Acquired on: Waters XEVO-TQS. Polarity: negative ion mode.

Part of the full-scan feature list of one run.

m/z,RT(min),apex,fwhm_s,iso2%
254.734,1.71,1.8e7,58,-
311.133,1.71,1.2e7,50,-
61.963,1.71,1.1e7,53,-
61.707,1.71,1.0e7,40,-
62.219,1.71,9.6e6,55,-
157.039,1.71,8.2e6,50,-
255.310,1.76,1.9e7,58,-
282.966,1.76,1.6e7,55,-
283.286,1.76,1.5e7,47,-
283.222,1.76,1.5e7,50,-
324.833,1.76,1.5e7,53,-
324.769,1.76,1.4e7,53,-
283.414,1.76,1.3e7,50,-
325.217,1.76,1.3e7,58,-
256.655,1.76,1.2e7,50,-
62.155,1.76,1.1e7,45,-
257.103,1.76,1.1e7,50,-
338.981,1.76,9.9e6,55,-
256.398,1.76,8.1e6,53,-
309.789,1.76,6.3e6,45,-
337.188,1.76,6.0e6,42,-
336.996,1.76,5.6e6,53,-
325.025,1.80,1.4e7,53,-
283.350,1.80,1.3e7,53,-
256.847,1.80,1.2e7,47,-
324.961,1.80,1.2e7,53,-
256.526,1.80,1.1e7,47,-
339.365,1.80,1.1e7,40,-
311.262,1.80,1.1e7,53,-
339.301,1.80,1.0e7,50,-
324.705,1.80,9.8e6,50,-
156.719,1.80,7.1e6,53,-
339.493,1.80,7.1e6,47,-
266.641,1.80,7.0e6,42,-
281.109,1.80,5.9e6,55,-
310.557,1.80,5.8e6,61,-
309.661,1.80,5.5e6,32,-
254.926,1.85,2.2e7,55,-
310.941,1.85,1.2e7,50,-
140.969,1.85,9.1e6,50,-
156.783,1.85,8.4e6,50,-
266.769,1.85,7.9e6,58,-
169.203,1.85,7.3e6,40,-
169.139,1.85,7.3e6,53,-
309.917,1.85,7.0e6,45,-
310.365,1.85,6.4e6,55,-
256.014,1.85,6.0e6,37,-
280.917,1.85,5.5e6,47,-
255.118,1.89,2.6e7,55,-
255.246,1.89,2.6e7,55,-
255.054,1.89,2.4e7,55,-
255.182,1.89,2.2e7,58,-
283.030,1.89,1.7e7,53,-
283.158,1.89,1.6e7,53,-
282.902,1.89,1.5e7,50,-
282.838,1.89,1.2e7,55,-
257.039,1.89,1.2e7,50,-
266.961,1.89,9.8e6,47,-
266.897,1.89,9.2e6,50,-
157.103,1.89,8.8e6,47,-
266.833,1.89,8.8e6,50,-
267.218,1.89,8.6e6,45,-
338.725,1.89,8.3e6,53,-
156.975,1.89,8.2e6,50,-
267.025,1.89,8.0e6,47,-
267.282,1.89,7.5e6,53,-
337.124,1.89,6.4e6,50,-
282.646,1.89,6.2e6,37,-
269.010,1.89,5.6e6,58,-
255.374,1.93,2.0e7,53,-
255.502,1.93,1.4e7,55,-
283.094,1.93,1.3e7,53,-
255.566,1.93,1.2e7,50,-
282.774,1.93,1.1e7,55,-
310.685,1.93,9.8e6,53,-
310.749,1.93,9.8e6,50,-
157.167,1.93,8.7e6,45,-
310.237,1.93,8.7e6,42,-
135.783,1.93,8.6e6,55,-
156.911,1.93,8.5e6,53,-
156.847,1.93,8.0e6,47,-
309.981,1.93,7.9e6,53,-
141.225,1.93,7.7e6,40,-
156.655,1.93,6.8e6,53,-
337.060,1.93,6.7e6,61,-
255.694,1.93,6.2e6,58,-
255.886,1.93,6.0e6,45,-
157.295,1.93,5.9e6,47,-
297.050,1.93,5.8e6,47,-
296.986,1.93,5.6e6,53,-
267.346,1.93,5.6e6,61,-
292.697,1.93,5.4e6,47,-
283.606,1.93,5.4e6,69,-
170.996,1.98,2.5e7,13,-
171.124,1.98,2.3e7,13,-
254.862,1.98,2.2e7,55,-
170.868,1.98,2.0e7,13,-
170.932,1.98,2.0e7,13,-
171.252,1.98,1.9e7,13,-
171.060,1.98,1.8e7,13,-
170.676,1.98,1.8e7,11,-
171.188,1.98,1.7e7,13,-
170.740,1.98,1.6e7,13,-
325.345,1.98,1.4e7,50,-
170.548,1.98,1.2e7,11,-
324.897,1.98,1.1e7,53,-
171.316,1.98,1.1e7,16,-
257.231,1.98,9.1e6,50,-
325.537,1.98,7.8e6,50,-
267.154,1.98,7.5e6,50,-
240.842,1.98,7.0e6,50,-
169.075,1.98,6.1e6,61,-
311.454,1.98,6.0e6,53,-
256.142,1.98,5.3e6,55,-
254.990,2.02,2.4e7,53,-
255.438,2.02,1.9e7,53,-
170.804,2.02,1.8e7,13,-
170.612,2.02,1.5e7,13,-
338.853,2.02,1.1e7,50,-
282.710,2.02,9.0e6,53,-
256.334,2.02,6.9e6,55,-
293.017,2.02,6.5e6,55,-
310.429,2.02,5.5e6,40,-
227.142,2.02,5.4e6,45,-
292.825,2.02,5.4e6,53,-
76.625,2.06,1.2e7,34,-
254.670,2.06,1.1e7,53,-
283.478,2.06,9.7e6,55,-
266.705,2.06,9.3e6,45,-
338.789,2.06,8.9e6,53,-
136.168,2.06,8.0e6,55,-
338.661,2.06,7.9e6,50,-
292.889,2.06,7.7e6,50,-
240.970,2.06,7.4e6,47,-
281.173,2.06,7.3e6,53,-
256.078,2.06,6.8e6,47,-
241.290,2.06,6.8e6,53,-
257.295,2.06,6.2e6,50,-
264.913,2.06,5.5e6,50,-
184.952,2.06,5.5e6,42,-
256.270,2.06,5.4e6,55,-
254.798,2.11,1.9e7,58,-
256.911,2.11,1.4e7,50,-
77.137,2.11,1.3e7,34,-
217.091,2.11,1.3e7,55,-
119.073,2.11,1.0e7,42,-
267.089,2.11,8.8e6,53,-
119.201,2.11,8.3e6,42,-
283.542,2.11,8.2e6,55,-
178.678,2.11,6.6e6,53,-
76.497,2.11,6.3e6,63,-
324.577,2.11,6.2e6,55,-
216.514,2.11,6.1e6,58,-
256.206,2.11,6.1e6,53,-
314.718,2.11,5.7e6,55,-
178.614,2.11,5.7e6,50,-
292.761,2.11,5.6e6,50,-
198.973,2.11,5.6e6,55,-
254.542,2.11,5.3e6,50,-
172.916,2.15,2.1e7,34,-
172.788,2.15,2.0e7,37,-
172.724,2.15,1.8e7,34,-
154.734,2.15,1.6e7,32,-
220.932,2.15,9.1e6,21,-
118.753,2.15,8.6e6,32,-
178.934,2.15,8.2e6,58,-
118.881,2.15,8.2e6,29,-
220.804,2.15,7.3e6,45,-
179.190,2.15,6.8e6,45,-
196.476,2.15,6.7e6,40,-
179.254,2.15,6.6e6,58,-
255.630,2.15,6.3e6,55,-
221.316,2.15,5.6e6,42,-
314.910,2.15,5.4e6,50,-
179.318,2.15,5.3e6,24,-
197.052,2.20,2.3e7,37,-
172.980,2.20,2.2e7,37,-
196.860,2.20,2.2e7,42,-
197.180,2.20,1.8e7,34,-
154.990,2.20,1.6e7,42,-
196.604,2.20,1.2e7,40,-
119.137,2.20,1.1e7,32,-
172.468,2.20,1.1e7,32,-
216.707,2.20,1.1e7,53,-
135.655,2.20,9.8e6,63,-
135.847,2.20,9.6e6,55,-
118.945,2.20,9.5e6,37,-
119.265,2.20,8.9e6,29,-
216.578,2.20,8.5e6,53,-
254.606,2.20,8.4e6,53,-
240.906,2.20,8.3e6,45,-
178.998,2.20,7.8e6,55,-
154.478,2.20,7.5e6,37,-
241.354,2.20,6.1e6,45,-
168.819,2.20,6.0e6,61,-
196.924,2.24,2.3e7,32,-
196.988,2.24,2.2e7,32,-
196.796,2.24,2.1e7,26,-
197.116,2.24,2.1e7,32,-
173.044,2.24,1.9e7,34,-
